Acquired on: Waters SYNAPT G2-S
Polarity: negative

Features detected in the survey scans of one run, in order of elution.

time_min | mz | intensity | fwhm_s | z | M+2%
6.81 | 598.850 | 4.2e2 | 9 | - | -
6.81 | 328.903 | 4.1e2 | 7 | - | -
6.81 | 390.898 | 3.1e2 | 2 | - | -
6.81 | 239.904 | 3.1e2 | 2 | - | -
6.82 | 137.025 | 7.6e2 | 14 | - | -
6.82 | 206.973 | 4.8e2 | 2 | - | -
6.82 | 514.282 | 3.3e2 | 4 | - | -
6.84 | 456.860 | 3.8e2 | 5 | - | -
6.84 | 184.876 | 3.7e2 | 8 | - | -
6.85 | 89.025 | 3.5e2 | 9 | - | -
6.85 | 239.905 | 3.2e2 | 3 | - | -
6.86 | 306.917 | 3.2e2 | 2 | - | -
6.86 | 388.872 | 3.8e2 | 3 | - | -
6.87 | 195.905 | 3.9e2 | 4 | - | -
6.87 | 596.811 | 3.4e2 | 3 | - | -
6.88 | 446.904 | 7.0e2 | 5 | - | -
6.88 | 588.895 | 5.5e2 | 15 | - | -
6.88 | 328.904 | 4.7e2 | 3 | - | -
6.89 | 466.853 | 7.6e2 | 4 | - | -
6.89 | 159.102 | 4.2e2 | 6 | - | -
6.89 | 472.830 | 3.9e2 | 5 | - | -
6.91 | 324.921 | 3.6e2 | 4 | - | -
6.92 | 188.949 | 3.5e2 | 10 | - | -
6.92 | 333.026 | 3.4e2 | 4 | - | -
6.92 | 162.893 | 3.6e2 | 4 | - | -
6.92 | 426.920 | 3.2e2 | 5 | - | -
6.92 | 332.870 | 3.6e2 | 3 | - | -
6.94 | 206.973 | 4.3e2 | 6 | - | -
6.94 | 308.898 | 3.4e2 | 6 | - | -
6.97 | 670.815 | 4.2e2 | 3 | - | -
6.97 | 396.889 | 3.9e2 | 6 | - | -
6.98 | 275.060 | 6.0e2 | 6 | - | -
6.99 | 444.866 | 5.5e2 | 5 | - | -
6.99 | 322.913 | 3.5e2 | 12 | - | -
7.00 | 462.876 | 5.5e2 | 1 | - | -
7.00 | 508.145 | 5.3e2 | 9 | - | -
7.00 | 358.061 | 3.9e2 | 3 | - | -
7.00 | 612.781 | 3.3e2 | 7 | - | -
7.02 | 232.915 | 3.7e2 | 2 | - | -
7.02 | 408.821 | 4.8e2 | 8 | - | -
7.03 | 360.973 | 3.4e2 | 6 | - | -
7.03 | 262.856 | 3.3e2 | 2 | - | -
7.03 | 376.883 | 4.4e2 | 4 | - | -
7.04 | 239.902 | 3.7e2 | 3 | - | -
7.06 | 224.913 | 4.6e2 | 4 | - | -
7.06 | 436.878 | 3.2e2 | 4 | - | -
7.06 | 213.963 | 5.1e2 | 3 | - | -
7.06 | 460.839 | 3.7e2 | 5 | - | -
7.06 | 93.035 | 3.5e2 | 4 | - | -
7.08 | 340.834 | 5.3e2 | 2 | - | -
7.08 | 392.849 | 3.9e2 | 2 | - | -
7.09 | 520.908 | 8.9e2 | 7 | - | -
7.09 | 116.929 | 4.9e2 | 1 | - | -
7.09 | 136.863 | 4.6e2 | 2 | - | -
7.09 | 422.835 | 3.3e2 | 2 | - | -
7.09 | 656.881 | 3.2e2 | 1 | - | -
7.09 | 340.974 | 3.7e2 | 12 | - | -
7.09 | 256.955 | 3.4e2 | 7 | - | -
7.11 | 186.939 | 3.2e2 | 4 | - | -
7.11 | 435.992 | 3.7e2 | 2 | - | -
7.11 | 244.888 | 3.4e2 | 2 | - | -
7.12 | 444.867 | 3.7e2 | 1 | - | -
7.12 | 317.950 | 3.5e2 | 1 | - | -
7.12 | 544.794 | 3.4e2 | 3 | - | -
7.12 | 426.923 | 4.0e2 | 4 | - | -
7.12 | 582.878 | 3.5e2 | 3 | - | -
7.13 | 444.871 | 4.4e2 | 8 | - | -
7.13 | 407.040 | 4.2e2 | 3 | - | -
7.14 | 508.149 | 5.1e2 | 2 | - | -
7.14 | 476.807 | 3.9e2 | 14 | - | -
7.14 | 284.931 | 3.8e2 | 5 | - | -
7.14 | 178.978 | 6.5e2 | 4 | - | -
7.14 | 254.926 | 5.0e2 | 7 | - | -
7.16 | 331.052 | 3.5e2 | 6 | - | -
7.17 | 536.097 | 4.0e2 | 4 | - | -
7.17 | 530.866 | 3.8e2 | 6 | - | -
7.17 | 322.912 | 4.8e2 | 3 | - | -
7.17 | 508.144 | 4.1e2 | 4 | - | -
7.18 | 588.895 | 4.4e2 | 16 | - | -
7.18 | 158.978 | 3.9e2 | 5 | - | -
7.18 | 89.024 | 3.7e2 | 4 | - | -
7.18 | 228.961 | 3.3e2 | 4 | - | -
7.21 | 514.895 | 3.3e2 | 4 | - | -
7.21 | 272.881 | 4.2e2 | 6 | - | -
7.22 | 340.975 | 3.3e2 | 5 | - | -
7.22 | 358.061 | 4.1e2 | 3 | - | -
7.22 | 254.928 | 4.9e2 | 1 | - | -
7.22 | 602.826 | 4.6e2 | 4 | - | -
7.23 | 514.890 | 6.1e2 | 7 | - | -
7.23 | 342.016 | 4.8e2 | 9 | - | -
7.23 | 524.850 | 3.7e2 | 3 | - | -
7.24 | 102.949 | 9.2e2 | 5 | - | -
7.24 | 304.913 | 6.6e2 | 7 | - | -
7.24 | 290.948 | 4.0e2 | 10 | - | -
7.25 | 514.282 | 3.6e2 | 5 | - | -
7.25 | 508.143 | 4.9e2 | 3 | - | -
7.26 | 226.966 | 3.3e2 | 2 | - | -
7.27 | 331.057 | 4.8e2 | 2 | - | -
7.28 | 333.029 | 5.5e2 | 2 | - | -
7.28 | 210.950 | 4.8e2 | 1 | - | -
7.28 | 389.991 | 3.2e2 | 2 | - | -
7.28 | 456.858 | 3.8e2 | 5 | - | -
7.28 | 340.006 | 9.3e2 | 3 | - | -
7.28 | 368.890 | 4.5e2 | 1 | - | -
7.29 | 514.892 | 6.8e2 | 1 | - | -
7.29 | 396.890 | 4.5e2 | 5 | - | -
7.29 | 460.836 | 4.2e2 | 11 | - | -
7.30 | 508.146 | 5.8e2 | 1 | - | -
7.31 | 300.904 | 3.2e2 | 4 | - | -
7.31 | 136.863 | 4.1e2 | 2 | - | -
7.31 | 340.974 | 3.7e2 | 4 | - | -
7.32 | 426.922 | 3.5e2 | 3 | - | -
7.32 | 162.893 | 3.2e2 | 3 | - | -
7.35 | 116.928 | 4.1e2 | 2 | - | -
7.35 | 352.918 | 3.9e2 | 3 | - | -
7.36 | 251.019 | 3.4e2 | 14 | - | -
7.36 | 376.886 | 3.9e2 | 6 | - | -
7.37 | 358.062 | 3.3e2 | 7 | - | -
7.37 | 582.878 | 3.4e2 | 16 | - | -
7.38 | 331.059 | 8.0e2 | 3 | - | -
7.38 | 148.900 | 5.9e2 | 4 | - | -
7.38 | 481.144 | 5.8e2 | 2 | - | -
7.38 | 184.950 | 4.7e2 | 6 | - | -
7.39 | 178.948 | 3.2e2 | 7 | - | -
7.39 | 324.922 | 3.4e2 | 2 | - | -
7.40 | 305.061 | 3.1e2 | 5 | - | -
7.40 | 255.051 | 7.0e2 | 16 | - | -
7.40 | 460.841 | 3.6e2 | 6 | - | -
7.41 | 324.862 | 4.0e2 | 19 | - | -
7.41 | 333.027 | 3.7e2 | 3 | - | -
7.41 | 358.877 | 3.7e2 | 4 | - | -
7.41 | 392.848 | 3.3e2 | 3 | - | -
7.45 | 436.876 | 3.4e2 | 4 | - | -
7.46 | 455.144 | 3.3e2 | 2 | - | -
7.47 | 598.853 | 3.7e2 | 1 | - | -
7.47 | 254.925 | 5.1e2 | 3 | - | -
7.47 | 368.890 | 4.4e2 | 5 | - | -
7.47 | 284.931 | 3.2e2 | 17 | - | -
7.48 | 324.863 | 4.0e2 | 1 | - | -
7.48 | 460.835 | 3.9e2 | 7 | - | -
7.48 | 358.060 | 4.0e2 | 3 | - | -
7.48 | 596.815 | 3.9e2 | 1 | - | -
7.48 | 476.809 | 3.6e2 | 4 | - | -
7.49 | 324.925 | 3.4e2 | 3 | - | -
7.49 | 524.846 | 3.4e2 | 3 | - | -
7.49 | 292.987 | 3.8e2 | 6 | - | -
7.51 | 376.887 | 4.5e2 | 6 | - | -
7.51 | 408.823 | 3.3e2 | 4 | - | -
7.51 | 389.988 | 3.3e2 | 3 | - | -
7.52 | 588.896 | 4.2e2 | 4 | - | -
7.52 | 137.024 | 7.0e2 | 8 | - | -
7.52 | 300.903 | 3.4e2 | 3 | - | -
7.52 | 514.282 | 3.4e2 | 7 | - | -
7.54 | 489.193 | 4.5e2 | 7 | - | -
7.54 | 93.035 | 3.3e2 | 4 | - | -
7.54 | 687.185 | 3.2e2 | 4 | - | -
7.55 | 272.883 | 4.3e2 | 1 | - | -
7.56 | 322.913 | 3.2e2 | 4 | - | -
7.56 | 158.978 | 4.8e2 | 1 | - | -
7.56 | 184.877 | 3.3e2 | 4 | - | -
7.57 | 508.145 | 5.3e2 | 3 | - | -
7.58 | 338.975 | 4.1e2 | 2 | - | -
7.59 | 255.052 | 7.1e2 | 6 | - | -
7.60 | 520.908 | 7.9e2 | 7 | - | -
7.60 | 476.812 | 3.5e2 | 4 | - | -
7.60 | 360.974 | 3.5e2 | 2 | - | -
7.60 | 164.929 | 3.3e2 | 3 | - | -
7.60 | 514.286 | 3.3e2 | 1 | - | -
7.60 | 446.904 | 5.9e2 | 6 | - | -
7.60 | 210.950 | 4.5e2 | 2 | - | -
7.62 | 530.863 | 3.6e2 | 2 | - | -
7.62 | 196.920 | 6.1e2 | 2 | - | -
7.63 | 182.954 | 3.8e2 | 4 | - | -
7.63 | 311.053 | 3.4e2 | 6 | - | -
7.63 | 255.051 | 9.1e2 | 8 | - | -
7.63 | 320.886 | 8.3e2 | 20 | - | -
7.63 | 116.928 | 3.6e2 | 4 | - | -
7.63 | 168.990 | 3.4e2 | 9 | - | -
7.68 | 192.929 | 3.8e2 | 8 | - | -
7.68 | 308.864 | 3.9e2 | 4 | - | -
7.68 | 337.975 | 3.2e2 | 8 | - | -
7.69 | 304.913 | 7.6e2 | 4 | - | -
7.69 | 642.334 | 3.5e2 | 6 | - | -
7.69 | 602.828 | 3.9e2 | 5 | - | -
7.70 | 373.987 | 3.9e2 | 1 | - | -
7.71 | 340.975 | 4.4e2 | 5 | - | -
7.71 | 339.975 | 3.2e2 | 3 | - | -
7.72 | 295.009 | 8.1e2 | 3 | - | -
7.72 | 210.950 | 4.6e2 | 2 | - | -
7.72 | 164.928 | 3.4e2 | 5 | - | -
7.72 | 588.895 | 6.6e2 | 2 | - | -
7.72 | 426.923 | 3.2e2 | 4 | - | -
7.72 | 239.903 | 3.1e2 | 3 | - | -
7.74 | 598.852 | 3.4e2 | 3 | - | -
7.74 | 389.985 | 3.2e2 | 2 | - | -
7.74 | 534.841 | 6.8e2 | 6 | - | -
7.74 | 373.987 | 3.4e2 | 2 | - | -
7.75 | 444.871 | 4.4e2 | 3 | - | -
7.75 | 396.890 | 4.0e2 | 11 | - | -
7.75 | 408.822 | 5.3e2 | 4 | - | -
7.75 | 188.949 | 3.3e2 | 5 | - | -
7.76 | 227.090 | 4.4e2 | 9 | - | -
7.79 | 121.029 | 3.4e2 | 2 | - | -
7.79 | 508.146 | 6.3e2 | 3 | - | -
7.80 | 388.872 | 4.1e2 | 5 | - | -
7.80 | 376.885 | 4.3e2 | 3 | - | -
7.80 | 479.148 | 3.2e2 | 5 | - | -
7.81 | 514.891 | 5.4e2 | 8 | - | -
7.81 | 460.837 | 4.1e2 | 8 | - | -
7.81 | 168.989 | 3.9e2 | 1 | - | -
7.81 | 392.851 | 3.5e2 | 3 | - | -
7.83 | 358.060 | 4.8e2 | 2 | - | -
7.83 | 358.873 | 4.0e2 | 2 | - | -
7.83 | 342.018 | 5.6e2 | 7 | - | -
7.83 | 520.906 | 5.3e2 | 7 | - | -
7.85 | 528.823 | 3.3e2 | 6 | - | -
7.85 | 390.995 | 4.0e2 | 3 | - | -
7.85 | 687.183 | 3.5e2 | 5 | - | -
7.85 | 509.145 | 3.4e2 | 2 | - | -
7.86 | 136.863 | 4.8e2 | 9 | - | -
7.86 | 408.821 | 4.0e2 | 4 | - | -
7.86 | 178.978 | 6.8e2 | 4 | - | -
7.87 | 89.025 | 3.9e2 | 5 | - | -
7.87 | 588.895 | 4.1e2 | 7 | - | -
7.90 | 514.282 | 3.4e2 | 8 | - | -
7.90 | 376.885 | 5.1e2 | 4 | - | -
7.91 | 334.976 | 3.6e2 | 7 | - | -
7.92 | 476.810 | 3.4e2 | 11 | - | -
7.94 | 292.986 | 3.2e2 | 6 | - | -
7.94 | 489.194 | 4.5e2 | 3 | - | -
7.94 | 256.955 | 3.2e2 | 4 | - | -
7.94 | 241.911 | 3.2e2 | 3 | - | -
7.96 | 290.948 | 3.4e2 | 3 | - | -
7.96 | 328.995 | 4.1e2 | 13 | - | -
7.96 | 160.892 | 3.8e2 | 2 | - | -
7.96 | 311.054 | 3.5e2 | 3 | - | -
7.97 | 272.882 | 3.6e2 | 7 | - | -
7.97 | 426.923 | 3.5e2 | 2 | - | -
7.97 | 462.877 | 4.8e2 | 1 | - | -
7.97 | 481.148 | 4.6e2 | 3 | - | -
7.98 | 440.887 | 3.5e2 | 2 | - | -
7.98 | 342.016 | 5.9e2 | 8 | - | -
7.98 | 388.872 | 3.6e2 | 6 | - | -
7.98 | 602.830 | 3.4e2 | 5 | - | -
7.98 | 249.964 | 3.3e2 | 8 | - | -
7.98 | 224.913 | 4.5e2 | 1 | - | -
7.98 | 175.959 | 3.7e2 | 1 | - | -
7.99 | 300.903 | 3.5e2 | 7 | - | -
8.00 | 254.926 | 6.3e2 | 2 | - | -
8.00 | 303.066 | 3.2e2 | 1 | - | -
8.00 | 132.869 | 6.1e2 | 2 | - | -
8.00 | 419.169 | 3.4e2 | 2 | - | -
8.01 | 154.947 | 3.4e2 | 4 | - | -
8.02 | 324.864 | 5.1e2 | 1 | - | -
8.02 | 368.890 | 4.5e2 | 4 | - | -
8.02 | 508.147 | 6.0e2 | 1 | - | -
8.02 | 392.850 | 4.8e2 | 4 | - | -
8.03 | 333.028 | 7.6e2 | 6 | - | -
8.03 | 116.929 | 4.8e2 | 11 | - | -
8.04 | 482.145 | 3.8e2 | 1 | - | -
8.04 | 582.881 | 3.6e2 | 3 | - | -
8.05 | 148.900 | 5.4e2 | 3 | - | -
8.05 | 586.077 | 4.5e2 | 1 | - | -
8.05 | 311.053 | 3.2e2 | 9 | - | -
8.05 | 514.279 | 3.3e2 | 3 | - | -
8.05 | 196.904 | 3.1e2 | 2 | - | -
8.06 | 452.924 | 6.0e2 | 2 | - | -
8.06 | 322.914 | 3.6e2 | 3 | - | -
8.07 | 619.284 | 3.8e2 | 9 | - | -
8.07 | 492.991 | 3.2e2 | 2 | - | -
8.08 | 239.903 | 3.3e2 | 10 | - | -
8.09 | 159.103 | 5.3e2 | 9 | - | -
8.09 | 444.873 | 4.9e2 | 2 | - | -
8.09 | 389.988 | 4.3e2 | 11 | - | -
8.10 | 358.874 | 4.5e2 | 4 | - | -
8.11 | 227.089 | 5.9e2 | 7 | - | -
8.13 | 271.082 | 4.6e2 | 8 | - | -
8.13 | 284.975 | 4.0e2 | 6 | - | -
8.13 | 386.012 | 3.2e2 | 9 | - | -
8.14 | 462.879 | 3.3e2 | 4 | - | -
8.14 | 328.995 | 3.2e2 | 9 | - | -
8.15 | 392.851 | 3.4e2 | 4 | - | -
8.15 | 536.095 | 5.2e2 | 12 | - | -
8.15 | 408.821 | 4.4e2 | 1 | - | -
8.16 | 396.889 | 4.3e2 | 4 | - | -
8.16 | 256.053 | 3.8e2 | 3 | - | -
8.18 | 490.090 | 3.2e2 | 10 | - | -
8.19 | 272.882 | 3.2e2 | 3 | - | -
8.19 | 398.866 | 7.8e2 | 23 | - | -
8.19 | 322.912 | 3.7e2 | 5 | - | -
8.19 | 460.840 | 3.5e2 | 4 | - | -
8.20 | 256.955 | 3.2e2 | 3 | - | -
8.20 | 224.913 | 4.6e2 | 2 | - | -
8.20 | 339.975 | 3.6e2 | 2 | - | -
8.21 | 218.982 | 7.7e2 | 1 | - | -
8.21 | 158.978 | 3.4e2 | 2 | - | -
8.21 | 304.909 | 4.3e2 | 1 | - | -
8.21 | 462.875 | 4.0e2 | 4 | - | -
8.21 | 340.836 | 3.5e2 | 4 | - | -
8.23 | 524.847 | 3.2e2 | 3 | - | -
8.24 | 602.825 | 3.4e2 | 2 | - | -
8.24 | 419.166 | 3.2e2 | 6 | - | -
8.24 | 446.904 | 5.9e2 | 7 | - | -
8.24 | 490.193 | 3.2e2 | 4 | - | -
8.24 | 296.616 | 3.2e2 | 4 | - | -
8.25 | 460.836 | 3.1e2 | 7 | - | -
8.27 | 334.975 | 3.4e2 | 3 | - | -
8.28 | 444.871 | 4.0e2 | 3 | - | -
8.28 | 336.857 | 3.2e2 | 5 | - | -
8.28 | 479.149 | 3.8e2 | 10 | - | -
8.28 | 164.928 | 3.7e2 | 10 | - | -
8.28 | 328.996 | 3.6e2 | 3 | - | -
8.28 | 271.085 | 4.4e2 | 1 | - | -
8.28 | 456.859 | 3.4e2 | 1 | - | -
8.29 | 481.146 | 5.8e2 | 2 | - | -
8.29 | 296.012 | 3.4e2 | 1 | - | -
8.29 | 455.146 | 4.0e2 | 13 | - | -
8.30 | 508.146 | 8.5e2 | 8 | - | -
8.30 | 157.012 | 5.6e2 | 3 | - | -
8.30 | 396.890 | 3.7e2 | 3 | - | -
8.30 | 373.988 | 3.3e2 | 5 | - | -
8.32 | 256.053 | 3.7e2 | 6 | - | -
8.33 | 435.995 | 3.4e2 | 4 | - | -
8.33 | 476.808 | 3.4e2 | 4 | - | -
8.33 | 238.932 | 4.8e2 | 4 | - | -
8.33 | 178.977 | 6.3e2 | 3 | - | -
8.33 | 330.065 | 3.9e2 | 8 | - | -
8.33 | 339.019 | 3.7e2 | 4 | - | -
8.34 | 514.282 | 5.4e2 | 6 | - | -
8.34 | 224.913 | 4.6e2 | 12 | - | -
8.34 | 392.849 | 3.5e2 | 2 | - | -
8.34 | 588.895 | 4.8e2 | 11 | - | -
8.37 | 358.874 | 3.9e2 | 10 | - | -
8.39 | 175.959 | 3.8e2 | 2 | - | -
8.40 | 168.989 | 3.4e2 | 4 | - | -
8.40 | 337.974 | 3.9e2 | 5 | - | -
8.40 | 311.053 | 3.6e2 | 7 | - | -
8.41 | 340.834 | 3.7e2 | 1 | - | -
8.42 | 328.905 | 4.2e2 | 8 | - | -
8.42 | 376.884 | 3.7e2 | 7 | - | -
8.42 | 331.055 | 9.1e2 | 3 | - | -
8.42 | 342.017 | 7.4e2 | 4 | - | -
8.42 | 490.092 | 4.4e2 | 9 | - | -
8.42 | 283.116 | 3.6e2 | 4 | - | -
8.43 | 184.876 | 4.1e2 | 6 | - | -
8.43 | 226.911 | 3.9e2 | 5 | - | -
8.43 | 456.858 | 3.6e2 | 3 | - | -
8.44 | 446.904 | 6.1e2 | 2 | - | -
8.44 | 330.066 | 3.3e2 | 4 | - | -
8.45 | 297.024 | 4.1e2 | 4 | - | -
8.46 | 619.287 | 4.2e2 | 4 | - | -
8.46 | 144.960 | 3.7e2 | 4 | - | -
8.47 | 536.097 | 5.9e2 | 15 | - | -
8.47 | 407.040 | 5.3e2 | 2 | - | -
8.47 | 334.977 | 3.6e2 | 3 | - | -
8.47 | 259.027 | 3.3e2 | 4 | - | -
8.47 | 339.973 | 4.4e2 | 3 | - | -
8.49 | 686.182 | 8.9e2 | 5 | - | -
8.49 | 247.117 | 3.2e2 | 3 | - | -
8.49 | 389.988 | 5.3e2 | 9 | - | -
8.49 | 182.954 | 3.4e2 | 4 | - | -
8.49 | 360.973 | 3.2e2 | 4 | - | -
8.50 | 508.960 | 4.0e2 | 2 | - | -
8.50 | 340.836 | 3.8e2 | 4 | - | -
8.50 | 462.877 | 4.0e2 | 1 | - | -
8.51 | 342.976 | 3.5e2 | 3 | - | -
8.51 | 444.871 | 3.2e2 | 12 | - | -
8.52 | 482.147 | 3.7e2 | 2 | - | -
8.52 | 89.025 | 5.0e2 | 2 | - | -
8.52 | 241.105 | 3.7e2 | 1 | - | -
8.52 | 408.822 | 3.2e2 | 2 | - | -
8.52 | 452.921 | 7.7e2 | 22 | - | -
8.52 | 157.087 | 3.7e2 | 1 | - | -
8.52 | 154.947 | 3.4e2 | 3 | - | -
8.53 | 320.889 | 4.2e2 | 3 | - | -
8.53 | 687.184 | 4.6e2 | 9 | - | -
8.53 | 152.968 | 3.7e2 | 1 | - | -
8.53 | 373.987 | 3.6e2 | 11 | - | -
8.54 | 339.976 | 4.2e2 | 3 | - | -
8.54 | 619.282 | 3.4e2 | 4 | - | -
8.55 | 337.974 | 5.3e2 | 1 | - | -
8.55 | 254.926 | 4.5e2 | 10 | - | -
8.55 | 275.067 | 4.5e2 | 5 | - | -
8.55 | 396.891 | 4.2e2 | 5 | - | -
8.55 | 352.918 | 3.7e2 | 1 | - | -
8.56 | 602.828 | 3.3e2 | 6 | - | -
8.56 | 188.949 | 3.2e2 | 6 | - | -
8.57 | 358.061 | 4.7e2 | 7 | - | -
8.57 | 210.950 | 3.6e2 | 9 | - | -
8.57 | 331.048 | 3.4e2 | 4 | - | -
8.57 | 342.977 | 4.5e2 | 4 | - | -
8.57 | 446.908 | 4.1e2 | 4 | - | -
8.58 | 508.959 | 3.6e2 | 4 | - | -
8.58 | 463.164 | 3.3e2 | 10 | - | -
8.58 | 134.988 | 3.2e2 | 2 | - | -
8.61 | 514.283 | 5.6e2 | 3 | - | -
8.61 | 196.921 | 4.1e2 | 14 | - | -
8.61 | 368.889 | 3.3e2 | 7 | - | -
8.61 | 154.948 | 3.2e2 | 1 | - | -
8.61 | 218.983 | 5.9e2 | 1 | - | -
